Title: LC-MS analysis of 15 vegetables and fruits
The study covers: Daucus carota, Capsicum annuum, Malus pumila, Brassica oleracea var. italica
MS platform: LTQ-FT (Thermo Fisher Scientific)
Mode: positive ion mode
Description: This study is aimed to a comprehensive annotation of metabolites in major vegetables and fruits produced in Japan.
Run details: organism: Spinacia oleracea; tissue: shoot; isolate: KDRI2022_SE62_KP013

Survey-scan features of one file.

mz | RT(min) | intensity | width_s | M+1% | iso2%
503.336 | 57.20 | 6.4e5 | 60 | 35 | 7
1307.591 | 57.39 | 6.7e5 | 23 | 83 | 27
497.186 | 57.39 | 5.0e5 | 18 | 23 | -
849.425 | 57.39 | 3.9e5 | 28 | 50 | 14
1308.093 | 57.39 | 3.5e5 | 23 | 160 | -
1175.549 | 57.39 | 2.4e5 | 23 | 63 | 24
825.429 | 57.39 | 2.1e5 | 33 | - | -
457.331 | 57.44 | 5.1e5 | 57 | - | -
1013.494 | 57.44 | 4.7e5 | 26 | 54 | 20
1145.538 | 57.44 | 3.1e5 | 40 | - | -
335.133 | 57.44 | 2.9e5 | 29 | 15 | -
679.309 | 57.49 | 8.1e5 | 14 | 39 | -
649.394 | 57.62 | 3.0e5 | 52 | 41 | 8
439.356 | 57.68 | 1.8e6 | 17 | 35 | -
661.287 | 57.68 | 1.2e6 | 23 | 40 | -
643.277 | 57.68 | 3.3e5 | 26 | 42 | -
1175.550 | 57.93 | 2.4e5 | 18 | 64 | 26
1192.575 | 57.93 | 2.0e5 | 18 | 62 | 24
607.129 | 58.16 | 1.6e6 | 21 | 29 | 7
807.381 | 58.50 | 2.5e6 | 16 | 46 | 17
986.460 | 58.50 | 3.0e5 | 29 | 50 | 21
471.347 | 58.50 | 2.1e5 | 25 | 36 | 7
347.076 | 58.62 | 2.0e5 | 21 | 19 | -
805.330 | 58.68 | 5.6e5 | 18 | 47 | -
601.302 | 58.77 | 3.4e5 | 21 | 35 | -
669.145 | 58.85 | 2.2e6 | 21 | 35 | 8
645.290 | 58.85 | 8.8e5 | 21 | 36 | 8
661.287 | 58.98 | 7.1e6 | 20 | 41 | -
643.276 | 58.98 | 2.4e6 | 20 | 42 | -
677.282 | 58.98 | 4.1e5 | 20 | 44 | -
661.788 | 58.98 | 3.8e5 | 16 | - | -
1155.848 | 59.25 | 7.0e5 | 20 | 192 | -
663.302 | 59.33 | 2.7e7 | 23 | 40 | 10
1325.606 | 59.33 | 6.7e5 | 15 | 82 | 34
631.277 | 59.33 | 3.8e5 | 23 | 36 | -
506.229 | 59.33 | 3.2e5 | 23 | 30 | -
701.259 | 59.33 | 2.8e5 | 24 | 34 | -
809.396 | 59.38 | 1.7e6 | 41 | 46 | 14
733.380 | 59.38 | 3.0e5 | 41 | 45 | -
699.155 | 59.49 | 6.0e6 | 20 | 37 | 10
